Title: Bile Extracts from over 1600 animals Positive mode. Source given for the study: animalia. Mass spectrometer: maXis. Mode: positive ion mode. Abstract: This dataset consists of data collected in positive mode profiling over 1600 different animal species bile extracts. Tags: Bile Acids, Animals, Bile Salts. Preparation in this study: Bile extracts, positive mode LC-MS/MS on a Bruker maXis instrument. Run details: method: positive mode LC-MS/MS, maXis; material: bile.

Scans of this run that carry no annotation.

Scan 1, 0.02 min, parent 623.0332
351.961 12
393.971 28
415.971 12
455.989 19
475.989 20
477.989 38
540.006 98
541.014 13
558.019 37
623.031 100

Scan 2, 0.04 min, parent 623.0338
331.954 13
393.969 23
413.978 12
455.987 21
475.994 22
477.989 42
540.005 100
541.007 13
558.017 35
623.031 93

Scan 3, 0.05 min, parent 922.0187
622.041 4
645.951 3
678.000 3
790.000 5
922.010 100

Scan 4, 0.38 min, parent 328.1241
128.075 3
136.062 23
137.063 5
152.063 5
156.074 4
166.073 100
167.061 18
194.106 4
228.037 3
251.039 4

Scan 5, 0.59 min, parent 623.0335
331.954 13
393.971 26
413.978 19
415.972 17
455.987 21
475.993 20
477.989 40
540.006 100
558.018 33
623.029 84

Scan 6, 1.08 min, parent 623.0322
393.971 27
413.979 13
415.970 15
455.987 21
475.993 24
477.990 42
540.007 100
541.012 13
558.016 32
623.031 94

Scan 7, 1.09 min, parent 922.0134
233.909 3
293.008 3
444.916 3
644.026 4
677.944 4
789.959 6
922.020 100

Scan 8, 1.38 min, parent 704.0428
601.968 5
602.014 13
644.011 100
645.006 11

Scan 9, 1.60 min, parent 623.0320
393.968 22
413.973 14
415.967 12
455.987 19
475.994 24
477.989 40
540.006 99
541.007 13
558.016 32
623.031 100

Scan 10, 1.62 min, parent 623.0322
331.953 11
393.971 24
413.976 16
415.975 12
455.986 18
475.995 20
477.988 39
540.007 98
558.016 35
623.032 100

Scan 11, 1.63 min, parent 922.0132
597.032 3
622.012 3
666.248 3
677.981 4
752.121 3
785.070 4
789.983 5
922.014 100

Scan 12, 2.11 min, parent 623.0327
393.969 23
413.977 14
415.975 16
455.989 22
475.994 23
477.988 35
540.007 99
541.008 12
558.017 34
623.033 100
